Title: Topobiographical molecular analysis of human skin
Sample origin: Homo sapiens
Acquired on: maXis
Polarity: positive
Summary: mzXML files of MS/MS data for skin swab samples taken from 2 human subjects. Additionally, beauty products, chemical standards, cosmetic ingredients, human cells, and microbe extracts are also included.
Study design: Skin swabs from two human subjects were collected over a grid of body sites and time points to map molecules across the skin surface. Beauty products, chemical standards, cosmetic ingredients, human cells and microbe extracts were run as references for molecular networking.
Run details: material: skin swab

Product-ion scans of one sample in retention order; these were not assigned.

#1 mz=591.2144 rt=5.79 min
142.943 60
145.069 62
163.078 52
225.108 52
227.174 60
229.132 52
266.983 52
275.132 52
307.094 999
308.096 370
309.113 83
337.220 54
349.193 54
476.712 67
509.237 60
529.338 54
549.119 57
557.500 67
570.318 60
571.313 72
589.310 101
589.395 114

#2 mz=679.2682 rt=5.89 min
150.061 56
209.113 61
223.137 59
229.116 64
244.121 64
245.191 64
281.048 59
321.850 61
334.207 59
337.104 983
338.107 221
349.877 61
365.135 999
366.137 146
386.191 59
469.245 59
486.253 64
518.683 59
599.769 59
606.331 61
639.691 77
677.396 104

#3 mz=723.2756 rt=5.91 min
95.050 53
151.110 51
153.051 51
188.101 53
268.190 53
269.099 51
287.076 51
308.159 53
330.026 64
365.133 94
380.039 66
381.110 999
382.116 236
383.109 140
384.104 53
384.693 53
385.269 214
398.144 56
411.718 56
490.290 53
532.264 56
552.198 61

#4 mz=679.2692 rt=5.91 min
105.074 78
110.977 72
121.100 75
138.971 65
149.095 81
163.071 68
171.117 75
184.073 72
195.068 81
223.096 65
329.672 68
337.104 999
337.170 100
338.108 199
341.239 68
365.136 679
366.138 134
447.062 78
471.789 87
510.309 68
609.380 68
641.407 90

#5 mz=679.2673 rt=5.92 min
105.033 49
106.038 51
109.098 74
115.109 49
124.081 60
163.075 51
170.120 58
186.099 51
249.195 65
280.129 60
337.103 999
338.111 218
339.098 72
339.150 51
365.135 537
366.140 184
448.224 53
469.163 56
487.337 56
489.199 53
537.299 60
675.762 60

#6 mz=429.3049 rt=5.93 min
99.045 766
99.073 866
105.070 766
117.985 699
121.002 999
131.084 633
135.964 666
138.086 732
150.058 633
163.071 633
182.119 666
196.091 732
197.098 600
289.280 732
305.183 633
346.135 800
375.287 699
382.108 699
394.302 633
399.173 633
427.105 933

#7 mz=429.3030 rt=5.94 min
105.031 799
111.980 759
119.084 679
141.082 959
149.057 879
173.065 918
182.114 839
195.135 799
227.069 799
233.130 999
309.239 759
333.219 918
338.287 999
341.997 799
410.361 799
427.228 799
427.359 759

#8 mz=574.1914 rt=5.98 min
98.980 143
132.092 120
135.075 126
155.008 114
161.128 120
177.108 109
209.153 114
249.173 131
257.097 114
268.196 143
289.080 114
291.191 114
305.207 126
313.271 999
314.277 200
316.274 114
399.237 131
400.242 228
527.988 154
530.605 120
533.265 131
539.153 120

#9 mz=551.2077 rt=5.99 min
105.032 574
106.038 95
115.961 78
142.934 87
149.059 999
150.061 252
193.087 376
241.868 165
247.926 83
250.915 83
337.108 83
341.099 219
342.104 132
375.741 103
387.141 95
496.805 99
509.972 91
526.483 91
526.984 95
530.376 83
548.359 83
549.362 161

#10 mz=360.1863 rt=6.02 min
105.033 182
163.075 999
164.078 109

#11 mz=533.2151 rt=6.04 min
105.034 174
163.075 90
362.128 999
363.127 148
399.117 69
503.136 232
504.138 81

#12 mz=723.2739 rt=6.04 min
113.977 43
365.137 60
381.109 999
382.111 289
383.107 126
550.695 45

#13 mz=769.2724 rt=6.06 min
97.063 65
105.031 197
106.036 68
149.137 74
179.004 148
185.078 65
204.044 65
215.024 71
305.064 86
365.137 111
366.136 111
399.109 92
427.105 999
428.111 253
429.109 83
437.234 71
445.112 271
446.111 71
499.987 68
592.789 74
600.822 74
767.442 117

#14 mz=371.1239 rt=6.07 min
105.033 999
106.034 67
159.122 42
163.075 943
164.077 102
165.080 42
172.992 58
191.016 75
194.964 48
207.025 46
210.991 54
235.002 79
237.005 42
243.007 42
272.006 42
293.031 60
308.090 52
309.091 61
310.100 131
341.030 81
368.145 46
369.350 67

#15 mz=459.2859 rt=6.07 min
105.034 197
107.050 147
133.066 94
135.079 270
142.079 57
147.082 74
163.073 209
173.094 174
177.976 65
181.965 61
191.106 999
192.110 147
253.141 57
305.147 59
309.206 158
310.051 145
310.207 72
316.005 84
323.161 168
338.040 127
414.073 154
415.080 100

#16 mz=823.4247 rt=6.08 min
177.164 51
365.133 219
366.138 75
481.255 999
482.257 100
497.087 44
771.296 48

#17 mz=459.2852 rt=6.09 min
93.066 84
105.033 193
107.049 270
135.080 326
163.073 558
164.076 175
173.097 140
191.107 999
192.105 84
193.117 109
197.098 84
235.134 95
252.007 137
297.986 112
309.203 361
310.047 154
317.008 102
323.168 105
324.167 137
328.061 207
338.045 193
415.079 112

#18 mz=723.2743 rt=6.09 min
381.109 999
382.111 253
383.109 100

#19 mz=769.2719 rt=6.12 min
105.033 216
123.084 84
123.115 80
125.093 77
163.075 268
178.999 115
197.011 108
282.152 87
362.688 80
365.138 171
367.128 94
400.126 80
412.182 90
423.090 97
426.083 87
427.105 999
428.108 324
429.119 164
445.110 376
446.124 258
471.975 87
710.111 87

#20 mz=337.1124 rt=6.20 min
113.058 533
151.095 577
155.043 422
159.114 466
161.097 466
182.163 422
203.842 444
275.849 444
291.041 444
299.172 444
318.239 444
319.187 333
335.127 999

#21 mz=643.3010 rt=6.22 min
202.174 77
209.133 81
210.951 89
223.137 77
232.121 81
243.110 101
263.128 77
269.223 93
305.978 81
354.223 77
361.935 81
365.135 999
366.135 384
375.279 77
439.295 77
452.326 97
453.334 53
519.395 85
552.755 81
553.381 77
593.340 85
640.412 154

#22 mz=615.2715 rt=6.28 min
149.098 76
165.093 87
220.086 80
247.031 91
259.167 76
301.141 137
327.924 84
337.106 999
338.112 251
340.114 76
351.232 99
371.241 84
382.191 205
383.204 91
385.165 76
424.241 84
426.303 76
437.205 110
439.736 99
544.150 80
595.348 87
597.379 80

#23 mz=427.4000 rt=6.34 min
127.039 71
129.075 96
137.139 96
147.049 59
156.144 59
210.106 59
301.216 68
320.699 68
324.326 999
325.328 253
333.194 62
343.098 62
367.837 65
401.273 65
403.171 77
417.268 71

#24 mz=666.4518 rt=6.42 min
98.986 124
125.000 159
125.095 68
163.147 72
175.098 65
184.074 999
207.122 75
209.047 72
291.139 65
327.085 68
365.136 88
373.187 75
380.221 81
398.243 68
415.248 68
431.822 72
495.246 68
555.764 75
617.372 72
634.201 85
649.402 68
653.309 75

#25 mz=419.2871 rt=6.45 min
105.032 806
137.128 236
163.075 999
164.079 623
323.242 204
344.938 204
353.198 183
380.152 226
400.221 204
401.711 215
404.205 172
417.177 150

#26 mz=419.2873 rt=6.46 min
105.032 296
127.151 151
162.990 125
163.073 999
164.082 151
169.079 125
196.122 164
235.208 125
238.958 145
253.191 138
267.155 164
273.148 125
287.069 132
301.149 99
313.195 151
337.150 125
349.963 151
371.205 210

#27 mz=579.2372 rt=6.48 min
105.034 424
106.039 116
142.981 96
149.060 835
150.066 144
163.075 999
175.988 92
193.084 336
199.121 108
221.117 248
221.143 92
309.202 132
353.221 92
399.144 156
482.302 92
511.936 108
571.885 176
572.394 152
572.898 96
576.414 220
577.337 104
577.409 104

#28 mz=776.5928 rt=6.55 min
133.085 513
135.077 291
177.112 569
184.072 403
221.130 458
265.177 319
301.274 277
304.173 361
313.290 291
344.008 277
359.159 277
361.266 277
433.265 319
596.546 305
674.615 277
680.406 333
715.422 277
759.557 999
760.551 430
773.550 652
773.949 277
774.570 389

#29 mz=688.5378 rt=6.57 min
121.065 342
125.097 552
133.085 972
177.113 420
221.135 329
256.167 302
257.248 592
301.270 420
307.162 302
315.175 289
323.224 302
345.299 302
353.234 342
373.237 289
411.763 329
507.130 289
536.203 315
654.850 315
671.499 999
672.506 776
685.516 486
686.500 342

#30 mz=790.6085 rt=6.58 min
113.138 666
117.067 633
125.128 833
177.108 733
184.073 733
233.070 633
315.290 633
370.090 666
398.009 666
469.103 733
471.250 733
476.343 633
773.565 999
774.573 799
787.661 533

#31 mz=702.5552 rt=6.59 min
105.074 203
133.089 453
143.109 185
174.097 203
174.142 203
176.096 185
177.111 203
221.137 185
227.947 203
229.165 203
249.164 203
249.189 231
255.235 213
265.162 213
365.135 416
427.167 240
498.299 194
643.467 203
683.406 231
685.505 999
686.519 906
700.307 213

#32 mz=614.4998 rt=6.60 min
117.090 185
133.084 185
177.112 204
189.051 194
199.000 204
228.169 222
268.235 185
271.265 176
337.102 185
337.256 213
353.269 213
399.357 176
415.250 518
465.308 204
466.183 176
509.404 176
579.369 176
588.092 222
597.454 999
598.458 481
599.471 148
603.944 176

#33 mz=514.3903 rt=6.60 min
117.093 169
133.085 307
177.114 438
221.141 207
235.196 169
239.146 177
243.153 169
245.154 230
265.154 177
295.234 169
295.679 184
353.733 177
414.765 207
473.799 169
505.515 207
505.814 223
505.863 999
505.975 192
506.366 530
508.342 576
508.844 446
512.417 215

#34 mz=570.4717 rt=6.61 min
103.042 79
133.088 106
161.117 87
175.095 148
177.113 144
221.133 136
226.898 79
265.160 102
266.159 83
271.263 121
283.172 79
309.186 106
316.288 114
365.127 79
371.225 360
372.227 106
373.225 121
467.906 91
519.408 95
553.431 999
554.435 352
556.430 136

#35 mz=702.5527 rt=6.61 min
117.093 261
133.089 304
161.134 261
177.092 250
213.111 239
221.137 239
233.085 250
235.126 217
255.172 250
309.200 217
330.904 261
337.125 217
359.319 228
404.245 239
431.206 239
503.303 347
553.433 239
579.441 250
671.429 228
685.506 999
686.507 293
687.529 239

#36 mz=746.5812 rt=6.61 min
97.067 360
101.058 458
117.091 328
125.093 376
184.065 393
186.129 409
214.148 360
221.136 426
231.194 999
241.195 376
296.959 376
327.211 360
361.009 360
388.876 344
397.248 704
403.186 442
463.907 442
639.349 344
661.450 344
685.484 344
729.536 475
730.546 949

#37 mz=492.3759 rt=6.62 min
139.151 193
192.183 152
203.107 207
243.157 186
264.016 172
296.185 158
330.160 165
331.172 158
333.150 172
359.210 165
392.756 234
395.730 441
462.841 179
463.260 186
475.827 331
483.847 999
484.352 427
484.853 599
486.325 613
486.822 462
489.375 282
489.582 158

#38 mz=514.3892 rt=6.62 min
133.088 193
195.121 96
243.150 105
364.709 96
379.419 101
406.254 105
414.762 298
417.231 123
480.265 118
495.390 333
496.395 245
499.347 105
505.861 530
506.362 171
506.490 127
506.863 136
507.374 101
508.345 171
508.849 167
511.500 105
512.368 96
512.416 999

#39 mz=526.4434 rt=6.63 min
133.086 181
171.101 128
177.111 301
221.136 113
227.135 106
243.150 92
265.166 152
283.173 138
309.193 131
311.291 128
315.291 152
316.302 117
327.201 953
328.203 276
329.207 163
494.307 113
506.365 96
507.372 128
509.405 999
510.408 404
510.893 110
512.413 120

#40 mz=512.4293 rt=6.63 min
133.086 210
177.109 146
201.092 73
208.136 79
213.221 76
220.030 76
221.136 241
243.146 82
257.245 107
265.161 125
283.259 73
301.273 131
327.200 171
328.206 88
397.252 76
406.250 122
407.335 82
480.265 88
495.387 999
496.393 301
497.398 107
505.864 113

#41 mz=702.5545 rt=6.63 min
115.075 160
133.086 200
141.114 192
181.201 208
183.210 176
221.143 240
228.239 200
245.154 208
281.235 176
309.193 232
365.130 320
371.235 184
397.244 272
400.154 184
472.290 176
485.293 176
503.302 232
529.328 192
579.331 168
659.370 168
685.506 999
686.513 368

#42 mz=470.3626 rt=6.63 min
102.065 113
133.085 197
144.067 118
221.137 162
232.130 241
301.215 138
362.226 236
370.732 482
371.238 344
373.211 290
435.336 123
451.360 861
452.364 655
453.318 221
453.361 143
461.837 807
462.338 709
463.338 261
464.314 384
464.816 290
467.402 143
468.391 999

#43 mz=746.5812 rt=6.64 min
117.087 422
133.087 400
159.139 289
173.153 333
175.135 300
179.104 311
214.151 233
233.176 255
261.210 278
269.721 455
272.203 244
299.245 500
308.184 233
333.205 255
410.714 244
429.276 511
484.352 233
547.334 333
649.435 255
729.532 999
730.535 366
743.372 244

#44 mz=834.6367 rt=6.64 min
101.096 500
120.081 500
142.950 500
177.116 476
184.071 452
219.123 547
271.264 500
285.112 523
289.175 476
320.980 476
363.203 452
393.189 571
415.762 523
485.298 547
504.313 452
535.347 452
660.729 500
711.665 571
789.669 500
817.589 999
818.582 904
819.581 547

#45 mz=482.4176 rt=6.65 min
103.038 67
109.100 71
133.086 262
144.086 67
177.114 178
189.026 77
195.124 74
199.127 101
222.144 74
271.261 135
283.175 693
284.178 104
300.922 71
315.286 175
345.241 74
365.849 98
383.232 84
421.339 91
450.288 138
465.379 999
466.385 148
468.384 94

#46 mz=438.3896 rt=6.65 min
133.084 110
134.083 74
139.992 59
151.098 107
155.097 74
177.115 145
178.121 71
195.123 68
199.124 71
210.112 77
221.139 68
225.932 59
239.097 68
239.145 433
240.156 139
315.296 71
340.212 62
340.706 62
346.672 77
419.321 62
421.352 999
422.354 139

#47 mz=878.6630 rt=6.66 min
209.121 521
233.164 456
240.929 543
277.944 434
342.148 521
363.136 434
367.208 412
447.381 716
449.315 500
605.241 412
680.406 412
685.508 478
693.407 456
795.547 412
797.567 478
861.621 999
862.622 412
863.584 456

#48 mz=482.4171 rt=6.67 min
133.086 253
149.095 64
163.109 81
169.123 73
177.111 163
179.122 67
183.211 81
195.124 110
209.119 84
221.132 110
239.152 90
246.201 64
257.253 70
283.174 616
284.173 116
315.285 116
362.219 67
418.320 67
426.764 67
465.378 999
466.380 366
467.376 131

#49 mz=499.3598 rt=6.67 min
107.085 431
137.137 411
139.090 392
153.091 568
155.100 549
163.005 431
219.906 470
227.132 529
285.247 392
297.149 411
301.209 529
310.169 999
311.180 803
311.293 627
313.248 451
331.143 411
355.347 510
394.187 451
425.262 431
432.281 392
491.780 392
497.818 686

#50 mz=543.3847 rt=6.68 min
133.089 624
181.097 525
214.999 525
227.125 999
256.177 550
266.159 500
267.162 474
275.058 500
275.258 599
284.173 525
296.189 999
309.186 474
354.190 775
421.237 474
443.752 474
447.265 574
450.778 525
498.508 574
498.997 500
511.280 474
540.409 775
541.851 674

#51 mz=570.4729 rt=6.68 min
133.085 191
141.093 57
155.097 57
177.110 396
183.211 106
221.131 175
239.146 59
243.155 72
259.068 64
311.297 72
315.291 160
329.218 67
353.221 95
371.224 183
372.234 90
384.728 59
398.231 62
469.331 108
537.009 75
553.430 999
554.435 255
555.438 100

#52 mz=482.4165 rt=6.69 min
99.045 53
105.033 53
127.115 58
127.148 94
131.087 55
133.084 164
135.112 58
155.142 58
177.111 171
195.123 75
196.122 55
221.141 106
271.803 53
283.173 536
284.182 77
285.184 53
285.284 58
297.213 53
392.760 63
435.905 53
465.378 999
466.380 268

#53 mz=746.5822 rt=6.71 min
133.086 219
134.088 219
174.142 219
177.110 343
183.101 219
205.141 209
209.119 200
233.174 409
259.164 228
269.718 228
271.262 324
272.203 209
301.212 238
314.188 267
347.275 295
348.280 219
449.821 228
519.264 209
547.329 238
685.498 219
729.538 999
730.537 466

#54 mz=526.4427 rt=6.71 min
93.072 84
133.083 222
151.039 67
174.102 71
177.111 241
184.214 74
199.096 74
228.245 84
265.161 71
315.287 90
327.201 585
328.204 161
353.266 80
359.259 84
372.251 71
428.256 74
465.383 125
494.818 77
509.404 999
510.406 247
511.404 103
523.349 96

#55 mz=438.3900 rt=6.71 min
95.085 84
133.084 201
151.100 87
173.097 76
177.114 254
178.110 72
195.135 114
202.154 91
227.240 72
228.239 84
239.149 999
240.155 216
241.152 122
249.142 72
271.266 80
308.195 84
311.211 76
332.175 87
415.203 76
421.354 718
422.355 220
423.356 80

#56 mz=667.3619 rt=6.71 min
133.977 61
227.126 64
233.076 61
242.850 64
247.150 61
269.134 61
271.187 70
325.196 736
326.202 145
337.275 67
365.133 999
366.136 351
367.207 67
368.203 64
395.215 73
427.175 73
439.245 70
527.652 67
599.770 67
663.462 445
664.467 748
665.471 345

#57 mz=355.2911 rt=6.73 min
105.066 449
114.081 449
143.088 510
179.000 428
186.010 408
218.038 428
221.187 999
243.051 551
278.036 449
298.262 387
329.196 387
331.298 408
335.298 469
353.326 387

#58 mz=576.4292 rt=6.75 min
192.067 449
199.098 387
211.162 408
227.057 530
234.885 449
249.142 510
281.101 469
321.311 387
326.198 408
403.179 387
504.340 408
541.857 428
556.435 428
571.894 510
572.161 510
573.322 387
573.386 999
574.374 795

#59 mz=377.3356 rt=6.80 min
89.059 72
127.041 88
127.144 95
129.064 76
133.085 431
138.105 76
147.128 99
151.096 156
155.053 76
177.005 92
177.091 99
177.110 53
183.207 84
195.124 999
196.125 76
198.008 76
209.115 76
314.819 80
315.297 80
319.134 72
352.720 99

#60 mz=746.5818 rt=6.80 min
115.112 410
117.093 397
125.099 307
133.088 333
173.153 845
177.109 307
178.176 307
203.161 320
213.119 525
221.135 500
234.175 282
272.195 333
291.217 295
298.732 320
301.219 461
309.190 295
363.268 307
415.286 358
527.728 307
547.328 423
729.536 781
730.535 999

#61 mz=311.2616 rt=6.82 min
127.149 400
145.109 400
207.036 440
227.203 440
233.221 440
267.971 420
269.030 460
309.008 400
309.124 999

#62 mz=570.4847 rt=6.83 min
133.085 162
134.089 47
177.113 186
183.206 65
205.141 40
215.095 47
222.142 72
265.165 67
283.167 54
309.195 60
313.274 44
315.289 81
353.217 74
371.227 586
372.231 109
373.234 63
465.385 54
536.175 46
553.429 999
554.436 306
555.443 65
567.339 63

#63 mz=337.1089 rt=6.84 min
95.091 103
116.063 82
134.959 90
209.130 78
238.921 86
319.294 82
335.181 82
335.222 90
335.261 99
337.104 999
